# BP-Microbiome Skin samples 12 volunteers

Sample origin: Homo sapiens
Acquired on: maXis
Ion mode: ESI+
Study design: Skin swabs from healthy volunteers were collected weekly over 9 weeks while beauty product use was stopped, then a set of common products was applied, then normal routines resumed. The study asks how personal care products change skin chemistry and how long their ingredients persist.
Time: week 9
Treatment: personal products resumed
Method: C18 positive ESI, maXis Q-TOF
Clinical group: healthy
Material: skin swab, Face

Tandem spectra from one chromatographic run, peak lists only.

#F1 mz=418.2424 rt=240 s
99.044 (100), 123.078 (46), 167.068 (95), 176.078 (61), 195.064 (60), 199.133 (49), 205.090 (58), 217.089 (56), 227.156 (65), 243.134 (52), 257.050 (47), 270.087 (50), 297.133 (67), 302.123 (43), 303.081 (59), 385.219 (62), 386.158 (48), 403.258 (47)

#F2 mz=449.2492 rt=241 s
101.064 (28), 152.077 (36), 174.092 (26), 185.118 (24), 191.106 (26), 202.109 (27), 209.121 (24), 213.113 (27), 227.123 (35), 245.151 (34), 259.151 (26), 283.159 (25), 309.080 (37), 339.218 (31), 361.141 (25), 403.102 (31), 431.224 (25), 449.244 (100)

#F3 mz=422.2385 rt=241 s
141.087 (26), 149.142 (33), 176.078 (25), 199.093 (45), 209.081 (25), 217.109 (25), 217.145 (28), 217.189 (35), 219.139 (27), 227.126 (32), 243.122 (64), 245.136 (36), 257.136 (30), 270.188 (39), 353.069 (31), 385.219 (41), 387.202 (100), 420.414 (27)

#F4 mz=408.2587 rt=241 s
157.087 (81), 161.106 (60), 189.116 (100), 203.134 (60), 218.142 (60), 225.067 (46), 245.147 (41), 247.142 (52), 281.179 (44), 307.154 (43), 355.215 (76), 361.213 (43), 365.199 (50), 372.211 (42), 373.221 (80), 374.223 (68), 391.222 (60), 403.166 (42)

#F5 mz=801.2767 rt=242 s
161.063 (51), 201.127 (43), 310.115 (43), 331.115 (50), 333.208 (41), 339.121 (47), 361.130 (48), 401.212 (47), 405.224 (45), 447.246 (50), 455.287 (49), 497.348 (47), 597.401 (79), 597.731 (46), 610.174 (43), 627.726 (55), 735.323 (44), 801.270 (100)

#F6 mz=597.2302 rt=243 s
137.062 (48), 167.071 (56), 174.061 (50), 189.145 (48), 191.072 (100), 191.146 (57), 193.048 (49), 194.057 (69), 224.093 (53), 279.156 (49), 280.070 (52), 283.109 (56), 311.145 (61), 323.091 (51), 363.128 (58), 411.221 (50), 535.179 (52), 541.317 (60)

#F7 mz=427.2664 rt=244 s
89.061 (20), 104.082 (23), 107.085 (20), 169.090 (21), 197.132 (19), 207.071 (19), 225.076 (18), 243.034 (18), 245.065 (21), 274.045 (21), 323.214 (18), 337.197 (18), 352.229 (19), 357.227 (19), 377.240 (18), 425.062 (18), 425.148 (22), 427.268 (100)

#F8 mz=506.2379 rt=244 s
157.099 (63), 159.119 (64), 205.121 (70), 221.062 (76), 293.069 (78), 309.148 (100), 309.202 (93), 310.124 (71), 320.176 (91), 373.236 (73), 423.146 (95), 423.178 (69), 453.251 (81), 470.262 (90), 471.202 (69), 473.237 (78), 474.137 (93), 501.056 (99)

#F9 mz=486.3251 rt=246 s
93.073 (23), 97.062 (23), 99.046 (29), 133.079 (24), 133.115 (29), 155.109 (35), 207.102 (26), 229.147 (29), 259.135 (27), 261.118 (29), 272.172 (26), 331.074 (23), 369.199 (27), 375.224 (24), 408.066 (24), 431.203 (23), 452.242 (25), 486.329 (100)

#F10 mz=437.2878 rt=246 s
99.081 (23), 137.059 (25), 162.071 (26), 163.108 (23), 174.087 (26), 181.112 (25), 181.131 (21), 184.996 (37), 238.095 (25), 238.822 (22), 264.106 (21), 265.173 (21), 271.104 (21), 321.144 (24), 332.131 (24), 346.299 (24), 435.254 (35), 437.291 (100)

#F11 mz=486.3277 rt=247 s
103.075 (69), 178.060 (35), 223.100 (38), 233.158 (47), 234.072 (41), 249.143 (42), 271.135 (58), 272.107 (39), 281.139 (37), 325.142 (60), 326.162 (34), 352.203 (36), 367.194 (45), 371.203 (35), 401.093 (39), 432.260 (61), 451.281 (40), 486.324 (100)

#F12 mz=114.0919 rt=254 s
113.041 (29), 114.070 (25), 114.090 (100), 114.217 (39)

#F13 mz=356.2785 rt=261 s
101.050 (35), 105.037 (43), 135.084 (32), 139.110 (28), 141.094 (42), 151.117 (40), 169.082 (26), 211.144 (27), 235.104 (33), 241.136 (51), 242.136 (25), 268.183 (26), 294.241 (29), 311.037 (32), 321.216 (44), 338.008 (34), 340.252 (28), 356.277 (100)

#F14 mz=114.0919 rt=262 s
109.928 (3), 114.092 (100)

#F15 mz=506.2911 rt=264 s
103.048 (66), 127.077 (65), 153.091 (58), 167.139 (55), 177.119 (85), 191.144 (59), 228.128 (94), 245.136 (63), 263.089 (55), 283.149 (65), 301.163 (100), 423.240 (55), 433.662 (70), 455.304 (61), 458.256 (64), 461.253 (57), 485.270 (51), 487.216 (68)

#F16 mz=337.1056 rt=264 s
85.104 (43), 119.027 (34), 169.090 (32), 177.093 (34), 184.073 (22), 226.950 (20), 267.262 (22), 268.870 (27), 291.265 (21), 318.216 (25), 320.091 (5), 320.899 (9), 321.308 (30), 335.232 (24), 337.108 (100)

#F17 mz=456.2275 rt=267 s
109.102 (25), 118.082 (17), 139.076 (18), 169.090 (21), 190.087 (18), 191.108 (28), 209.135 (19), 223.133 (19), 239.130 (26), 239.149 (20), 247.096 (17), 256.177 (19), 293.178 (21), 341.251 (18), 352.128 (25), 418.260 (19), 421.308 (19), 456.227 (100)

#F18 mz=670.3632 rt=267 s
89.060 (42), 133.088 (55), 168.109 (50), 178.115 (28), 181.123 (27), 189.124 (27), 199.126 (32), 214.045 (31), 217.103 (41), 221.137 (25), 230.147 (34), 300.191 (28), 314.877 (30), 354.220 (28), 368.023 (28), 457.164 (34), 482.288 (26), 670.363 (100)

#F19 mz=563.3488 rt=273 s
80.055 (45), 102.066 (36), 124.079 (38), 133.088 (100), 146.096 (40), 155.105 (42), 177.112 (43), 187.073 (37), 190.117 (36), 199.123 (38), 218.101 (35), 221.142 (81), 237.160 (49), 250.167 (38), 303.683 (43), 399.832 (39), 471.265 (51), 561.346 (55)

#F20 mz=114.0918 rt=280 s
104.624 (25), 114.092 (100)

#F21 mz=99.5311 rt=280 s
88.022 (96), 97.028 (100)

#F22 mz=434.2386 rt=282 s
81.033 (26), 109.098 (24), 127.080 (24), 129.054 (24), 155.075 (26), 155.105 (29), 217.107 (40), 233.111 (24), 245.146 (30), 268.336 (24), 275.079 (25), 309.108 (30), 321.116 (24), 337.189 (26), 352.240 (25), 373.193 (26), 414.169 (25), 417.213 (100)

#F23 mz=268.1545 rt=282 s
95.087 (100), 145.062 (81), 149.130 (94), 171.123 (59), 217.180 (67), 224.117 (83), 233.185 (75), 236.273 (98), 250.967 (79), 251.137 (92), 251.200 (70), 252.184 (78), 265.232 (73)

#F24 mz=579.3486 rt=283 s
87.048 (73), 183.173 (48), 195.139 (68), 199.127 (69), 201.135 (65), 228.143 (49), 321.166 (47), 347.117 (63), 385.228 (52), 389.191 (59), 412.157 (59), 422.104 (47), 430.266 (66), 444.132 (49), 454.159 (59), 462.291 (47), 487.265 (53), 579.355 (100)

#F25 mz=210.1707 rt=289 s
100.095 (61), 138.128 (76), 149.059 (58), 152.077 (79), 191.119 (100), 193.164 (79), 195.122 (24), 199.122 (97), 207.950 (8)

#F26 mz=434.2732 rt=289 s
85.062 (38), 123.082 (24), 125.091 (30), 152.119 (29), 170.126 (25), 177.119 (26), 225.106 (26), 227.131 (61), 261.065 (26), 269.134 (29), 346.178 (29), 355.265 (28), 365.280 (24), 383.218 (34), 385.034 (24), 399.241 (100), 399.280 (28), 400.301 (25)

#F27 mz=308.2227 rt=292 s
93.065 (44), 125.102 (39), 149.025 (39), 183.031 (44), 193.161 (33), 196.129 (48), 207.136 (6), 209.127 (58), 215.100 (46), 219.101 (55), 256.101 (20), 284.922 (29), 289.176 (36), 291.194 (33), 308.225 (100)

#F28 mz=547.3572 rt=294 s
118.088 (33), 119.084 (36), 137.054 (32), 172.107 (28), 191.105 (28), 211.129 (29), 219.174 (29), 241.126 (34), 283.183 (32), 289.003 (41), 305.195 (31), 363.271 (38), 390.270 (38), 451.236 (32), 470.999 (38), 483.327 (32), 511.291 (30), 547.352 (100)

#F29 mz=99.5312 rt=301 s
81.520 (36), 88.022 (100), 97.028 (39)

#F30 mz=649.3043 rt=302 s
101.062 (52), 103.072 (47), 118.086 (56), 155.073 (64), 168.094 (67), 203.099 (51), 207.151 (51), 213.159 (47), 214.147 (57), 225.052 (54), 317.294 (71), 467.791 (48), 574.282 (48), 591.150 (71), 594.378 (59), 614.617 (60), 646.745 (52), 649.299 (100)
